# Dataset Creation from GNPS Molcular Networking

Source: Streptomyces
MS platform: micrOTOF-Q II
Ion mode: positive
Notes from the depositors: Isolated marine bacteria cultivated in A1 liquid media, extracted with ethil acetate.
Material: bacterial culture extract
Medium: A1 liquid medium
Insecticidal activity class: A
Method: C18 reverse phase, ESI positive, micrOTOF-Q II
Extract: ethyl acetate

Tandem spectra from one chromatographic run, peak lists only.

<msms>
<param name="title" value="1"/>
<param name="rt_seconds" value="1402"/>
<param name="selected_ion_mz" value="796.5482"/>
<peaks>
<p mz="142.9347" intensity="6"/>
<p mz="277.2238" intensity="5"/>
<p mz="309.1826" intensity="5"/>
<p mz="312.1872" intensity="5"/>
<p mz="315.1765" intensity="5"/>
<p mz="316.2763" intensity="9"/>
<p mz="323.1451" intensity="7"/>
<p mz="326.1575" intensity="6"/>
<p mz="353.2487" intensity="8"/>
<p mz="355.2281" intensity="6"/>
<p mz="364.1198" intensity="5"/>
<p mz="366.1297" intensity="4"/>
<p mz="407.2798" intensity="5"/>
<p mz="469.1616" intensity="5"/>
<p mz="546.3332" intensity="5"/>
<p mz="550.1990" intensity="5"/>
<p mz="558.2495" intensity="5"/>
<p mz="607.7885" intensity="4"/>
<p mz="779.5071" intensity="17"/>
<p mz="780.5270" intensity="10"/>
<p mz="781.5268" intensity="5"/>
<p mz="796.5449" intensity="100"/>
</peaks>
</msms>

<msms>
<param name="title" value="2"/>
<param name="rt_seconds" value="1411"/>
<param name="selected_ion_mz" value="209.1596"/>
<peaks>
<p mz="91.0489" intensity="75"/>
<p mz="92.0414" intensity="9"/>
<p mz="95.0839" intensity="38"/>
<p mz="97.1242" intensity="21"/>
<p mz="98.0564" intensity="40"/>
<p mz="105.0553" intensity="41"/>
<p mz="107.0781" intensity="50"/>
<p mz="108.9676" intensity="15"/>
<p mz="109.0593" intensity="25"/>
<p mz="114.0902" intensity="100"/>
<p mz="114.9540" intensity="6"/>
<p mz="115.0507" intensity="71"/>
<p mz="117.0570" intensity="34"/>
<p mz="118.0495" intensity="21"/>
<p mz="129.0336" intensity="33"/>
<p mz="140.0506" intensity="54"/>
<p mz="183.1537" intensity="27"/>
<p mz="191.1518" intensity="33"/>
</peaks>
</msms>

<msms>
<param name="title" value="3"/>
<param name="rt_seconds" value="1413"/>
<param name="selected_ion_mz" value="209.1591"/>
<peaks>
<p mz="91.0533" intensity="13"/>
<p mz="94.0199" intensity="9"/>
<p mz="95.0050" intensity="6"/>
<p mz="95.0789" intensity="22"/>
<p mz="96.0461" intensity="9"/>
<p mz="98.0353" intensity="15"/>
<p mz="99.0432" intensity="10"/>
<p mz="104.0400" intensity="12"/>
<p mz="105.8823" intensity="2"/>
<p mz="107.0140" intensity="2"/>
<p mz="107.0850" intensity="22"/>
<p mz="111.0772" intensity="13"/>
<p mz="114.0909" intensity="10"/>
<p mz="115.0514" intensity="100"/>
<p mz="117.0768" intensity="5"/>
<p mz="121.0604" intensity="24"/>
<p mz="123.1342" intensity="15"/>
<p mz="127.1111" intensity="10"/>
<p mz="138.1248" intensity="26"/>
<p mz="139.0509" intensity="11"/>
<p mz="144.0804" intensity="12"/>
<p mz="150.1304" intensity="12"/>
</peaks>
</msms>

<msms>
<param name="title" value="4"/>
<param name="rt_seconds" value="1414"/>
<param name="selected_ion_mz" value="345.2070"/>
<peaks>
<p mz="93.0644" intensity="28"/>
<p mz="105.0663" intensity="76"/>
<p mz="107.0802" intensity="100"/>
<p mz="108.0827" intensity="38"/>
<p mz="109.1040" intensity="47"/>
<p mz="111.1119" intensity="37"/>
<p mz="119.0831" intensity="27"/>
<p mz="121.0987" intensity="37"/>
<p mz="123.1151" intensity="43"/>
<p mz="126.0558" intensity="25"/>
<p mz="135.1154" intensity="32"/>
<p mz="149.1306" intensity="29"/>
<p mz="201.0989" intensity="26"/>
<p mz="209.9886" intensity="27"/>
<p mz="264.2873" intensity="29"/>
<p mz="268.1297" intensity="26"/>
<p mz="269.2342" intensity="35"/>
<p mz="288.2677" intensity="31"/>
<p mz="292.2618" intensity="29"/>
<p mz="327.0597" intensity="27"/>
<p mz="327.2020" intensity="44"/>
<p mz="343.1990" intensity="35"/>
</peaks>
</msms>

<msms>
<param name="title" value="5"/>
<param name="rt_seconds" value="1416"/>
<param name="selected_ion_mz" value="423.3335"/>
<peaks>
<p mz="100.8910" intensity="7"/>
<p mz="105.0664" intensity="14"/>
<p mz="109.0966" intensity="10"/>
<p mz="131.0822" intensity="7"/>
<p mz="261.0947" intensity="11"/>
<p mz="273.2181" intensity="8"/>
<p mz="284.1906" intensity="7"/>
<p mz="293.1254" intensity="7"/>
<p mz="309.2507" intensity="41"/>
<p mz="337.2462" intensity="21"/>
<p mz="355.2625" intensity="84"/>
<p mz="356.2704" intensity="42"/>
<p mz="357.2654" intensity="11"/>
<p mz="369.2940" intensity="12"/>
<p mz="370.2843" intensity="9"/>
<p mz="373.2734" intensity="100"/>
<p mz="374.2823" intensity="16"/>
<p mz="387.3025" intensity="10"/>
<p mz="388.2715" intensity="12"/>
<p mz="405.2908" intensity="38"/>
<p mz="409.3353" intensity="10"/>
<p mz="421.2564" intensity="9"/>
</peaks>
</msms>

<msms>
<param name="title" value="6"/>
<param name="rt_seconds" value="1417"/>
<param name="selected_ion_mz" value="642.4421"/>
<peaks>
<p mz="109.0946" intensity="41"/>
<p mz="117.0874" intensity="40"/>
<p mz="133.0828" intensity="53"/>
<p mz="301.1710" intensity="63"/>
<p mz="309.1986" intensity="54"/>
<p mz="313.1766" intensity="34"/>
<p mz="321.1458" intensity="35"/>
<p mz="323.1523" intensity="70"/>
<p mz="343.1336" intensity="64"/>
<p mz="344.1937" intensity="36"/>
<p mz="346.1913" intensity="100"/>
<p mz="347.1960" intensity="32"/>
<p mz="349.1542" intensity="36"/>
<p mz="367.1646" intensity="39"/>
<p mz="397.2389" intensity="32"/>
<p mz="414.2977" intensity="56"/>
<p mz="415.3040" intensity="35"/>
<p mz="441.2698" intensity="60"/>
<p mz="509.3717" intensity="35"/>
<p mz="625.4555" intensity="31"/>
<p mz="640.2967" intensity="59"/>
<p mz="642.4497" intensity="80"/>
</peaks>
</msms>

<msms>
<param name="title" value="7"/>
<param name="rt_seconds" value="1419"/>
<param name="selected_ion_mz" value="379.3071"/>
<peaks>
<p mz="91.0480" intensity="55"/>
<p mz="95.0807" intensity="26"/>
<p mz="98.9738" intensity="25"/>
<p mz="103.0558" intensity="38"/>
<p mz="109.1023" intensity="31"/>
<p mz="112.0936" intensity="24"/>
<p mz="119.0865" intensity="30"/>
<p mz="121.0658" intensity="29"/>
<p mz="132.0796" intensity="26"/>
<p mz="143.0756" intensity="22"/>
<p mz="280.2651" intensity="24"/>
<p mz="285.1528" intensity="23"/>
<p mz="285.2562" intensity="21"/>
<p mz="290.2471" intensity="38"/>
<p mz="292.1671" intensity="24"/>
<p mz="306.1346" intensity="23"/>
<p mz="306.2277" intensity="22"/>
<p mz="307.9081" intensity="26"/>
<p mz="317.2629" intensity="24"/>
<p mz="329.1708" intensity="29"/>
<p mz="359.3274" intensity="24"/>
<p mz="377.2611" intensity="100"/>
</peaks>
</msms>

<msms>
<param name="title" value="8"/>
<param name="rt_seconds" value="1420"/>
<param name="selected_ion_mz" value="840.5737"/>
<peaks>
<p mz="278.2318" intensity="15"/>
<p mz="279.2231" intensity="12"/>
<p mz="288.0074" intensity="10"/>
<p mz="317.0729" intensity="11"/>
<p mz="317.3027" intensity="10"/>
<p mz="321.1163" intensity="10"/>
<p mz="323.1722" intensity="30"/>
<p mz="342.1035" intensity="11"/>
<p mz="343.1140" intensity="10"/>
<p mz="383.6835" intensity="10"/>
<p mz="429.1953" intensity="11"/>
<p mz="471.5276" intensity="15"/>
<p mz="523.4608" intensity="12"/>
<p mz="574.4179" intensity="10"/>
<p mz="588.2452" intensity="11"/>
<p mz="691.1921" intensity="10"/>
<p mz="805.0663" intensity="11"/>
<p mz="823.5134" intensity="15"/>
<p mz="824.5469" intensity="25"/>
<p mz="825.5510" intensity="12"/>
<p mz="827.4189" intensity="17"/>
<p mz="840.5650" intensity="100"/>
</peaks>
</msms>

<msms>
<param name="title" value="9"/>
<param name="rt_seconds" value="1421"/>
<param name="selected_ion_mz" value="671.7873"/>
<peaks>
<p mz="117.0871" intensity="34"/>
<p mz="133.0845" intensity="100"/>
<p mz="265.1595" intensity="43"/>
<p mz="309.1875" intensity="70"/>
<p mz="315.2902" intensity="51"/>
<p mz="320.7600" intensity="45"/>
<p mz="323.1520" intensity="41"/>
<p mz="351.1823" intensity="39"/>
<p mz="353.2149" intensity="31"/>
<p mz="367.1943" intensity="69"/>
<p mz="378.1650" intensity="37"/>
<p mz="385.2132" intensity="31"/>
<p mz="395.2013" intensity="58"/>
<p mz="398.2412" intensity="32"/>
<p mz="439.3446" intensity="89"/>
<p mz="440.3476" intensity="61"/>
<p mz="483.2673" intensity="67"/>
<p mz="541.3045" intensity="45"/>
<p mz="639.4718" intensity="55"/>
<p mz="641.3280" intensity="63"/>
<p mz="655.4440" intensity="39"/>
<p mz="669.4040" intensity="62"/>
</peaks>
</msms>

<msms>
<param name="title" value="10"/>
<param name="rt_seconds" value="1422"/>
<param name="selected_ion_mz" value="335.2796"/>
<peaks>
<p mz="94.9944" intensity="19"/>
<p mz="105.0808" intensity="22"/>
<p mz="107.0582" intensity="50"/>
<p mz="119.1012" intensity="44"/>
<p mz="130.0651" intensity="44"/>
<p mz="133.0819" intensity="100"/>
<p mz="282.2608" intensity="33"/>
<p mz="291.2445" intensity="23"/>
<p mz="301.2093" intensity="31"/>
<p mz="317.1440" intensity="26"/>
<p mz="320.2730" intensity="32"/>
<p mz="333.1414" intensity="22"/>
</peaks>
</msms>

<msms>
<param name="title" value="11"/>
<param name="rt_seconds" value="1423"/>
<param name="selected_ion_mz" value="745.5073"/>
<peaks>
<p mz="117.0854" intensity="46"/>
<p mz="133.0872" intensity="63"/>
<p mz="265.1814" intensity="42"/>
<p mz="274.1803" intensity="46"/>
<p mz="285.8479" intensity="36"/>
<p mz="295.6884" intensity="100"/>
<p mz="296.1896" intensity="51"/>
<p mz="309.1944" intensity="78"/>
<p mz="315.2967" intensity="54"/>
<p mz="318.2176" intensity="40"/>
<p mz="321.2609" intensity="75"/>
<p mz="323.1540" intensity="78"/>
<p mz="342.2484" intensity="38"/>
<p mz="342.7637" intensity="65"/>
<p mz="353.2088" intensity="42"/>
<p mz="364.8695" intensity="36"/>
<p mz="365.2693" intensity="43"/>
<p mz="395.2255" intensity="37"/>
<p mz="397.2364" intensity="39"/>
<p mz="652.3939" intensity="49"/>
<p mz="731.4843" intensity="52"/>
<p mz="743.9451" intensity="40"/>
</peaks>
</msms>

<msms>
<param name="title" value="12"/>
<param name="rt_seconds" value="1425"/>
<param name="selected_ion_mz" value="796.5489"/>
<peaks>
<p mz="103.0452" intensity="2"/>
<p mz="119.0813" intensity="3"/>
<p mz="121.0632" intensity="2"/>
<p mz="277.2242" intensity="3"/>
<p mz="278.2197" intensity="4"/>
<p mz="321.2411" intensity="4"/>
<p mz="323.2505" intensity="3"/>
<p mz="344.1310" intensity="2"/>
<p mz="353.2130" intensity="4"/>
<p mz="367.1866" intensity="2"/>
<p mz="398.2382" intensity="3"/>
<p mz="445.3691" intensity="3"/>
<p mz="504.2140" intensity="2"/>
<p mz="529.3215" intensity="2"/>
<p mz="585.3871" intensity="3"/>
<p mz="606.5442" intensity="3"/>
<p mz="701.1186" intensity="3"/>
<p mz="779.5112" intensity="20"/>
<p mz="780.2762" intensity="3"/>
<p mz="780.5110" intensity="19"/>
<p mz="781.4977" intensity="2"/>
<p mz="796.5444" intensity="100"/>
</peaks>
</msms>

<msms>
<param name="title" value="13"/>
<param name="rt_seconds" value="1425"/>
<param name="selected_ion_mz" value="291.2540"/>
<peaks>
<p mz="95.0837" intensity="53"/>
<p mz="97.0576" intensity="48"/>
<p mz="104.0444" intensity="53"/>
<p mz="106.9464" intensity="15"/>
<p mz="109.0999" intensity="56"/>
<p mz="129.0833" intensity="58"/>
<p mz="139.9142" intensity="60"/>
<p mz="257.1833" intensity="84"/>
<p mz="274.1775" intensity="100"/>
<p mz="289.2086" intensity="56"/>
</peaks>
</msms>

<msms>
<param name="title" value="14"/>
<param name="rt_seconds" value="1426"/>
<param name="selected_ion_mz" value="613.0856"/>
<peaks>
<p mz="133.0948" intensity="3"/>
<p mz="135.0793" intensity="2"/>
<p mz="283.1752" intensity="4"/>
<p mz="296.2209" intensity="2"/>
<p mz="297.2280" intensity="3"/>
<p mz="298.2286" intensity="3"/>
<p mz="301.1788" intensity="100"/>
<p mz="302.1779" intensity="17"/>
<p mz="303.1860" intensity="5"/>
<p mz="309.1846" intensity="3"/>
<p mz="315.2990" intensity="3"/>
<p mz="316.1899" intensity="14"/>
<p mz="317.1905" intensity="3"/>
<p mz="318.1725" intensity="3"/>
<p mz="321.1400" intensity="6"/>
<p mz="333.1936" intensity="3"/>
<p mz="342.2084" intensity="18"/>
<p mz="343.2174" intensity="2"/>
<p mz="353.2122" intensity="3"/>
<p mz="362.1741" intensity="3"/>
<p mz="475.2984" intensity="2"/>
<p mz="599.4358" intensity="2"/>
</peaks>
</msms>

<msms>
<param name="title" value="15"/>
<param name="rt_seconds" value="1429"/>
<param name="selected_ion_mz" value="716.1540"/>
<peaks>
<p mz="101.0537" intensity="100"/>
<p mz="117.0982" intensity="37"/>
<p mz="133.0864" intensity="35"/>
<p mz="274.1744" intensity="39"/>
<p mz="277.2163" intensity="32"/>
<p mz="287.1797" intensity="32"/>
<p mz="295.6927" intensity="52"/>
<p mz="298.7396" intensity="42"/>
<p mz="299.7275" intensity="33"/>
<p mz="305.8730" intensity="36"/>
<p mz="309.1807" intensity="61"/>
<p mz="315.2939" intensity="41"/>
<p mz="317.7004" intensity="31"/>
<p mz="320.7474" intensity="78"/>
<p mz="321.2523" intensity="30"/>
<p mz="342.7617" intensity="82"/>
<p mz="353.2298" intensity="55"/>
<p mz="355.2429" intensity="39"/>
<p mz="386.7881" intensity="32"/>
<p mz="463.3155" intensity="37"/>
<p mz="634.4099" intensity="33"/>
<p mz="714.5260" intensity="39"/>
</peaks>
</msms>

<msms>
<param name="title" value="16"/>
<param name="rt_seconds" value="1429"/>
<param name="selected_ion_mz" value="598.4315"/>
<peaks>
<p mz="115.0741" intensity="8"/>
<p mz="117.0913" intensity="9"/>
<p mz="133.0868" intensity="13"/>
<p mz="257.1868" intensity="4"/>
<p mz="301.1780" intensity="100"/>
<p mz="302.1781" intensity="24"/>
<p mz="303.1786" intensity="9"/>
<p mz="309.1906" intensity="5"/>
<p mz="310.1997" intensity="4"/>
<p mz="311.2909" intensity="7"/>
<p mz="321.1472" intensity="8"/>
<p mz="323.1585" intensity="20"/>
<p mz="342.1987" intensity="13"/>
<p mz="343.2053" intensity="7"/>
<p mz="353.2227" intensity="8"/>
<p mz="362.1760" intensity="4"/>
<p mz="371.2399" intensity="4"/>
<p mz="397.2286" intensity="4"/>
<p mz="459.2942" intensity="5"/>
<p mz="485.3351" intensity="7"/>
<p mz="547.3325" intensity="4"/>
<p mz="581.4371" intensity="9"/>
</peaks>
</msms>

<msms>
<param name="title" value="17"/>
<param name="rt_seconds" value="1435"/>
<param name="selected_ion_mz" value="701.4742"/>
<peaks>
<p mz="133.0881" intensity="64"/>
<p mz="265.1612" intensity="34"/>
<p mz="270.8346" intensity="36"/>
<p mz="287.1732" intensity="32"/>
<p mz="290.2205" intensity="52"/>
<p mz="295.6986" intensity="32"/>
<p mz="298.7360" intensity="41"/>
<p mz="309.1856" intensity="41"/>
<p mz="312.2314" intensity="36"/>
<p mz="315.2828" intensity="40"/>
<p mz="317.6982" intensity="38"/>
<p mz="320.7520" intensity="100"/>
<p mz="327.1976" intensity="56"/>
<p mz="342.7654" intensity="45"/>
<p mz="353.2092" intensity="97"/>
<p mz="355.2530" intensity="64"/>
<p mz="364.7655" intensity="36"/>
<p mz="365.2655" intensity="28"/>
<p mz="397.2518" intensity="47"/>
<p mz="404.2090" intensity="26"/>
<p mz="441.2650" intensity="26"/>
<p mz="458.2886" intensity="28"/>
</peaks>
</msms>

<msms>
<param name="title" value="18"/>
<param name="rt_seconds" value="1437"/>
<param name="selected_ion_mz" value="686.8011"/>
<peaks>
<p mz="133.0890" intensity="35"/>
<p mz="265.1606" intensity="43"/>
<p mz="271.2646" intensity="28"/>
<p mz="295.6960" intensity="54"/>
<p mz="298.1772" intensity="32"/>
<p mz="298.7384" intensity="99"/>
<p mz="299.2354" intensity="40"/>
<p mz="305.8582" intensity="37"/>
<p mz="309.1841" intensity="81"/>
<p mz="315.2806" intensity="45"/>
<p mz="317.7007" intensity="49"/>
<p mz="320.7528" intensity="100"/>
<p mz="321.2466" intensity="38"/>
<p mz="321.7491" intensity="27"/>
<p mz="342.7611" intensity="62"/>
<p mz="343.2626" intensity="31"/>
<p mz="353.2091" intensity="65"/>
<p mz="386.7951" intensity="37"/>
<p mz="387.2919" intensity="31"/>
<p mz="441.2739" intensity="30"/>
<p mz="485.2910" intensity="27"/>
<p mz="681.4397" intensity="32"/>
</peaks>
</msms>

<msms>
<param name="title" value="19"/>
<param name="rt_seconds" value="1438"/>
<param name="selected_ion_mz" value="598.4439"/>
<peaks>
<p mz="99.0795" intensity="6"/>
<p mz="111.1142" intensity="10"/>
<p mz="115.0742" intensity="7"/>
<p mz="133.0858" intensity="20"/>
<p mz="157.1248" intensity="11"/>
<p mz="265.1669" intensity="10"/>
<p mz="283.1752" intensity="9"/>
<p mz="301.1789" intensity="100"/>
<p mz="302.1890" intensity="15"/>
<p mz="307.1685" intensity="9"/>
<p mz="309.1879" intensity="9"/>
<p mz="321.1639" intensity="10"/>
<p mz="323.1653" intensity="20"/>
<p mz="342.2021" intensity="13"/>
<p mz="343.2009" intensity="7"/>
<p mz="353.2133" intensity="14"/>
<p mz="362.1678" intensity="8"/>
<p mz="371.2282" intensity="8"/>
<p mz="397.2459" intensity="7"/>
<p mz="441.2639" intensity="7"/>
<p mz="581.4270" intensity="17"/>
<p mz="582.4198" intensity="7"/>
</peaks>
</msms>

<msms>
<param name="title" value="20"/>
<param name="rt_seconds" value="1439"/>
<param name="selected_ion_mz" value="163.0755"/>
<peaks>
<p mz="102.0400" intensity="12"/>
<p mz="103.0496" intensity="8"/>
<p mz="105.0641" intensity="100"/>
<p mz="106.0672" intensity="12"/>
<p mz="123.0624" intensity="10"/>
</peaks>
</msms>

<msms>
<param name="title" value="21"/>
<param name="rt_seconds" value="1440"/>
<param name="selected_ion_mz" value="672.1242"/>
<peaks>
<p mz="133.0834" intensity="81"/>
<p mz="265.1736" intensity="43"/>
<p mz="271.2590" intensity="32"/>
<p mz="287.1816" intensity="50"/>
<p mz="290.2216" intensity="29"/>
<p mz="295.6914" intensity="66"/>
<p mz="299.2399" intensity="34"/>
<p mz="309.1897" intensity="64"/>
<p mz="315.2898" intensity="84"/>
<p mz="320.7441" intensity="76"/>
<p mz="321.2517" intensity="52"/>
<p mz="342.7830" intensity="29"/>
<p mz="343.2627" intensity="38"/>
<p mz="353.2164" intensity="61"/>
<p mz="361.7267" intensity="40"/>
<p mz="364.7788" intensity="51"/>
<p mz="371.2215" intensity="33"/>
<p mz="397.2362" intensity="94"/>
<p mz="642.3574" intensity="29"/>
<p mz="669.4103" intensity="96"/>
<p mz="669.9126" intensity="29"/>
<p mz="670.4226" intensity="100"/>
</peaks>
</msms>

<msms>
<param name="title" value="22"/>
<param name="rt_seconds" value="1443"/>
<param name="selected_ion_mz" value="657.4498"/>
<peaks>
<p mz="117.0900" intensity="43"/>
<p mz="133.0792" intensity="71"/>
<p mz="265.1617" intensity="34"/>
<p mz="282.1926" intensity="25"/>
<p mz="287.1745" intensity="51"/>
<p mz="295.6859" intensity="31"/>
<p mz="309.1876" intensity="69"/>
<p mz="312.2370" intensity="34"/>
<p mz="315.2910" intensity="100"/>
<p mz="321.2486" intensity="26"/>
<p mz="321.7527" intensity="30"/>
<p mz="343.1233" intensity="31"/>
<p mz="344.2021" intensity="21"/>
<p mz="353.2148" intensity="46"/>
<p mz="364.7761" intensity="21"/>
<p mz="371.2236" intensity="27"/>
<p mz="372.2424" intensity="21"/>
<p mz="397.2412" intensity="26"/>
<p mz="441.2614" intensity="27"/>
<p mz="459.2850" intensity="30"/>
<p mz="547.3232" intensity="29"/>
<p mz="635.3845" intensity="20"/>
</peaks>
</msms>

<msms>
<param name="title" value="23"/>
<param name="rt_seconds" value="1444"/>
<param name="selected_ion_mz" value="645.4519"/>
<peaks>
<p mz="111.1137" intensity="57"/>
<p mz="125.1351" intensity="44"/>
<p mz="265.1661" intensity="74"/>
<p mz="290.2167" intensity="58"/>
<p mz="295.6885" intensity="70"/>
<p mz="296.6928" intensity="52"/>
<p mz="298.2232" intensity="41"/>
<p mz="313.2574" intensity="53"/>
<p mz="315.2781" intensity="94"/>
<p mz="316.1953" intensity="94"/>
<p mz="319.7412" intensity="60"/>
<p mz="321.2378" intensity="44"/>
<p mz="323.1539" intensity="84"/>
<p mz="349.1552" intensity="44"/>
<p mz="353.2065" intensity="49"/>
<p mz="364.1784" intensity="40"/>
<p mz="365.2877" intensity="55"/>
<p mz="370.2430" intensity="40"/>
<p mz="397.2464" intensity="100"/>
<p mz="635.3876" intensity="57"/>
<p mz="643.3477" intensity="61"/>
<p mz="645.4594" intensity="56"/>
</peaks>
</msms>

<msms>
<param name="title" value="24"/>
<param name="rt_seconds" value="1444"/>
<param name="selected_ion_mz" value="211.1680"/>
<peaks>
<p mz="91.0338" intensity="31"/>
<p mz="93.0485" intensity="38"/>
<p mz="94.0501" intensity="39"/>
<p mz="95.0461" intensity="34"/>
<p mz="98.0564" intensity="19"/>
<p mz="99.0302" intensity="31"/>
<p mz="99.0783" intensity="15"/>
<p mz="106.0740" intensity="32"/>
<p mz="108.0948" intensity="46"/>
<p mz="109.0996" intensity="100"/>
<p mz="114.0941" intensity="35"/>
<p mz="115.0522" intensity="98"/>
<p mz="116.0011" intensity="26"/>
<p mz="116.0638" intensity="30"/>
<p mz="121.0542" intensity="31"/>
<p mz="123.1553" intensity="54"/>
<p mz="139.0458" intensity="45"/>
<p mz="140.0452" intensity="44"/>
<p mz="149.1185" intensity="39"/>
</peaks>
</msms>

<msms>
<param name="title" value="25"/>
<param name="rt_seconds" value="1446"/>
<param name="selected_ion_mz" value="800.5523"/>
<peaks>
<p mz="130.0340" intensity="46"/>
<p mz="133.0840" intensity="42"/>
<p mz="251.7507" intensity="26"/>
<p mz="296.2168" intensity="43"/>
<p mz="320.1866" intensity="26"/>
<p mz="341.6705" intensity="28"/>
<p mz="342.7562" intensity="71"/>
<p mz="343.1291" intensity="27"/>
<p mz="344.1290" intensity="31"/>
<p mz="361.2412" intensity="32"/>
<p mz="364.7715" intensity="44"/>
<p mz="365.2783" intensity="48"/>
<p mz="472.7703" intensity="34"/>
<p mz="482.3782" intensity="29"/>
<p mz="508.2267" intensity="27"/>
<p mz="522.3832" intensity="31"/>
<p mz="524.2028" intensity="26"/>
<p mz="640.4615" intensity="35"/>
<p mz="785.4913" intensity="29"/>
<p mz="792.5339" intensity="38"/>
<p mz="793.0297" intensity="39"/>
<p mz="800.5625" intensity="100"/>
</peaks>
</msms>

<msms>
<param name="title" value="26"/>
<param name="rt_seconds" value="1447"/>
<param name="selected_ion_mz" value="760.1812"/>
<peaks>
<p mz="117.0933" intensity="42"/>
<p mz="133.0834" intensity="77"/>
<p mz="265.1673" intensity="63"/>
<p mz="295.6864" intensity="95"/>
<p mz="299.2373" intensity="56"/>
<p mz="309.1898" intensity="100"/>
<p mz="315.2902" intensity="53"/>
<p mz="320.8772" intensity="41"/>
<p mz="321.2588" intensity="47"/>
<p mz="326.2198" intensity="38"/>
<p mz="327.1954" intensity="61"/>
<p mz="342.7697" intensity="64"/>
<p mz="343.2767" intensity="38"/>
<p mz="353.2247" intensity="61"/>
<p mz="364.7751" intensity="47"/>
<p mz="397.2273" intensity="40"/>
<p mz="427.7678" intensity="44"/>
<p mz="459.2854" intensity="44"/>
<p mz="745.5250" intensity="76"/>
<p mz="746.5222" intensity="45"/>
<p mz="757.4858" intensity="67"/>
<p mz="758.5131" intensity="74"/>
</peaks>
</msms>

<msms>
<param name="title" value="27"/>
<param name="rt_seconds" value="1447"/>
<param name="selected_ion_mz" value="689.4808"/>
<peaks>
<p mz="89.0563" intensity="32"/>
<p mz="111.1141" intensity="61"/>
<p mz="117.0842" intensity="38"/>
<p mz="133.0848" intensity="74"/>
<p mz="274.1766" intensity="29"/>
<p mz="282.1924" intensity="38"/>
<p mz="295.6833" intensity="52"/>
<p mz="296.1877" intensity="36"/>
<p mz="309.2011" intensity="62"/>
<p mz="310.2034" intensity="46"/>
<p mz="314.2745" intensity="35"/>
<p mz="320.7567" intensity="41"/>
<p mz="327.1927" intensity="30"/>
<p mz="342.7531" intensity="31"/>
<p mz="353.2116" intensity="29"/>
<p mz="371.2126" intensity="29"/>
<p mz="411.2988" intensity="31"/>
<p mz="415.2507" intensity="42"/>
<p mz="591.3520" intensity="51"/>
<p mz="680.9555" intensity="38"/>
<p mz="687.4018" intensity="44"/>
<p mz="689.4802" intensity="100"/>
</peaks>
</msms>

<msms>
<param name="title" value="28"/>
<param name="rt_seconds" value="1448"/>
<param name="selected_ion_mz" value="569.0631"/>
<peaks>
<p mz="105.0670" intensity="100"/>
<p mz="133.0815" intensity="69"/>
<p mz="155.0810" intensity="35"/>
<p mz="265.1640" intensity="50"/>
<p mz="269.2436" intensity="32"/>
<p mz="270.0482" intensity="35"/>
<p mz="279.2122" intensity="29"/>
<p mz="283.1692" intensity="84"/>
<p mz="295.6866" intensity="41"/>
<p mz="309.1911" intensity="53"/>
<p mz="323.1781" intensity="40"/>
<p mz="327.2003" intensity="34"/>
<p mz="353.2257" intensity="59"/>
<p mz="371.2481" intensity="71"/>
<p mz="397.2456" intensity="49"/>
<p mz="441.2763" intensity="29"/>
<p mz="442.3670" intensity="28"/>
<p mz="518.3634" intensity="72"/>
<p mz="519.3746" intensity="45"/>
<p mz="529.3181" intensity="33"/>
<p mz="536.3651" intensity="52"/>
<p mz="567.3466" intensity="45"/>
</peaks>
</msms>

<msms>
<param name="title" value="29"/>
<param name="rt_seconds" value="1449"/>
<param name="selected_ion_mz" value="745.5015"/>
<peaks>
<p mz="117.0866" intensity="43"/>
<p mz="131.0686" intensity="24"/>
<p mz="133.0828" intensity="100"/>
<p mz="265.1613" intensity="39"/>
<p mz="295.6919" intensity="70"/>
<p mz="298.7367" intensity="67"/>
<p mz="305.8664" intensity="25"/>
<p mz="306.2057" intensity="26"/>
<p mz="309.1955" intensity="68"/>
<p mz="315.2848" intensity="33"/>
<p mz="317.7047" intensity="29"/>
<p mz="320.7532" intensity="96"/>
<p mz="321.2501" intensity="34"/>
<p mz="339.7148" intensity="33"/>
<p mz="342.7685" intensity="29"/>
<p mz="343.2647" intensity="32"/>
<p mz="353.2234" intensity="39"/>
<p mz="361.7283" intensity="27"/>
<p mz="364.7913" intensity="28"/>
<p mz="386.7827" intensity="28"/>
<p mz="502.3267" intensity="35"/>
<p mz="745.5031" intensity="39"/>
</peaks>
</msms>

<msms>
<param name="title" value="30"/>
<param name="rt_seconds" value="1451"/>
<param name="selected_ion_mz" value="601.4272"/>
<peaks>
<p mz="97.0953" intensity="18"/>
<p mz="111.1178" intensity="30"/>
<p mz="117.0866" intensity="20"/>
<p mz="133.0814" intensity="38"/>
<p mz="221.1342" intensity="16"/>
<p mz="293.2484" intensity="16"/>
<p mz="301.1879" intensity="45"/>
<p mz="302.1912" intensity="18"/>
<p mz="309.1865" intensity="48"/>
<p mz="321.1608" intensity="27"/>
<p mz="323.1659" intensity="100"/>
<p mz="327.2016" intensity="20"/>
<p mz="353.2139" intensity="21"/>
<p mz="362.1642" intensity="31"/>
<p mz="399.2523" intensity="16"/>
<p mz="415.2420" intensity="17"/>
<p mz="485.3193" intensity="17"/>
<p mz="494.2917" intensity="21"/>
<p mz="502.8032" intensity="28"/>
<p mz="581.3958" intensity="18"/>
<p mz="598.4302" intensity="20"/>
<p mz="601.4348" intensity="18"/>
</peaks>
</msms>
